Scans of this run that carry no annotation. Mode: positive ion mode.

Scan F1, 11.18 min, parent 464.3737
strong (>30%): 74.099 464.369
medium (5-30%): 447.113
weak (<5%): 88.111 88.119 149.022 186.224 223.063 343.009 431.094

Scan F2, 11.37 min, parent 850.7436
strong (>30%): 551.502 577.518
medium (5-30%): 369.352 549.489 550.489 578.524 579.527 605.549
weak (<5%): 576.506 833.746

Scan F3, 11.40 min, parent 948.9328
strong (>30%): 549.486 563.503 577.519 649.612 675.627 677.643 689.643
medium (5-30%): 535.471 537.488 551.502 565.518 591.531 647.595 661.613 663.627 703.658
weak (<5%): 605.549 619.564 633.583 717.671 931.867

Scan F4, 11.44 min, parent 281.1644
strong (>30%): 149.023 150.026 151.029
medium (5-30%): 206.090 207.091 281.164
weak (<5%): 121.029 122.031 205.088

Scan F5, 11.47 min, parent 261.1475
strong (>30%): 98.977 99.981
medium (5-30%): 140.999 142.036 158.992 204.132

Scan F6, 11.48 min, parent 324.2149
strong (>30%): 149.027 205.084 279.162 324.216
medium (5-30%): 139.019 181.059 223.106 223.114 223.147 241.120
weak (<5%): 261.176 265.122 289.147 307.235

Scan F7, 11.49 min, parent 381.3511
strong (>30%): 102.128 103.131
medium (5-30%): 381.351
weak (<5%): 299.273 311.266

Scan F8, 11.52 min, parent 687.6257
strong (>30%): 687.628
medium (5-30%): 149.022 279.159 391.281 392.289
weak (<5%): 95.086 113.134 123.124 150.027 167.028 167.035 205.091 206.086 265.252 280.156 280.171 349.343 377.382 409.302 431.108

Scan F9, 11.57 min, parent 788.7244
strong (>30%): 184.073 369.350 383.370 788.725
medium (5-30%): 287.275 301.285 603.539 647.519 771.702
weak (<5%): 135.118 185.075 186.075 381.340 389.334 647.487 745.491

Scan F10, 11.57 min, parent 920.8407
strong (>30%): 621.557 920.842
medium (5-30%): 369.350 623.574 647.576 649.588
weak (<5%): 595.544

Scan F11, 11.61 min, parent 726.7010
strong (>30%): 369.352 370.354 371.358 726.700

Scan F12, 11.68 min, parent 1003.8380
strong (>30%): 604.536 703.657 704.660
medium (5-30%): 578.517 591.530 592.535 603.532 690.642 702.642 716.660 718.676 730.676 986.915
weak (<5%): 577.517 590.520 606.551 618.552 676.629 689.642 715.658 729.672

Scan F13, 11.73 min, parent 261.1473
strong (>30%): 98.975 99.980 160.042 201.017
medium (5-30%): 74.102 159.994 201.122

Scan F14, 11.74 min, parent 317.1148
strong (>30%): 317.118
medium (5-30%): 256.972
weak (<5%): 88.117 174.075 282.248 282.262 300.103

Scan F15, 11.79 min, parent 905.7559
strong (>30%): 604.531 605.542 606.546
medium (5-30%): 577.520 578.520 603.532 632.568
weak (<5%): 631.562 888.789

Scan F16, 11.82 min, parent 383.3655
strong (>30%): 383.363
medium (5-30%): 301.141 301.287
weak (<5%): 81.072 95.087 97.102 107.087 109.102 119.085 121.100 123.115 133.102 135.116 137.132 145.100 147.116 149.131 159.118 161.131 163.148 175.147 189.166 201.161 203.177 205.197 217.197 219.211 229.198 243.213 257.231 259.247 271.242 273.259 287.273 313.286

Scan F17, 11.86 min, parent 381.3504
strong (>30%): 102.129 103.132 381.352
medium (5-30%): 299.272 311.271
weak (<5%): 121.104 135.117 149.134 229.193

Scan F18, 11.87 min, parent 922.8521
strong (>30%): 623.575 649.588 922.855
weak (<5%): 367.335 621.554

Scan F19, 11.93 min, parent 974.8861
strong (>30%): 675.602 974.888
medium (5-30%): 623.572 647.571 649.590 701.622
weak (<5%): 369.351 651.597 957.865

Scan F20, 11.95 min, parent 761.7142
strong (>30%): 761.712
medium (5-30%): 184.072 367.334 369.352
weak (<5%): 185.076 257.225 375.359 393.368 395.386 473.432 595.538 607.541

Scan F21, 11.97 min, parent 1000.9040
strong (>30%): 701.620 1000.899
medium (5-30%): 623.575 649.591
weak (<5%): 621.563 673.593 675.599 677.623

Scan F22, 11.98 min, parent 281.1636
strong (>30%): 149.023 150.026 151.029
medium (5-30%): 206.089 207.091 281.167
weak (<5%): 121.028 122.034 123.032

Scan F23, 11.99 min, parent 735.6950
strong (>30%): 735.696
medium (5-30%): 369.350 447.420
weak (<5%): 161.132 184.072 185.076 243.213 261.258 273.252 301.285 313.294 367.352 433.409 459.416 501.460 569.550 581.513 595.547

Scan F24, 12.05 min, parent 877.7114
strong (>30%): 577.516 578.520 604.535
medium (5-30%): 603.532 877.702
weak (<5%): 576.505 606.546 860.780

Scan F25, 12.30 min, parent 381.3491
strong (>30%): 102.128 103.131 381.351
medium (5-30%): 299.272 311.275
weak (<5%): 60.083 189.164 191.178 203.180 229.196

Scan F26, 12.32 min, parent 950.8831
strong (>30%): 623.574 649.590 651.605
medium (5-30%): 369.350 603.535 621.561 627.533
weak (<5%): 367.333 595.546 605.544 677.628 933.785

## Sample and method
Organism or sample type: Homo sapiens
Medium: delipidated serum DMEM
Treatment: oleic acid 200 uM
Material: cultured hepatoma cells
Method: positive mode QTOF lipidomics
Time: 24 h
Genotype: GCKR wild-type overexpression
Strain: HuH-7 Lok
Dataset: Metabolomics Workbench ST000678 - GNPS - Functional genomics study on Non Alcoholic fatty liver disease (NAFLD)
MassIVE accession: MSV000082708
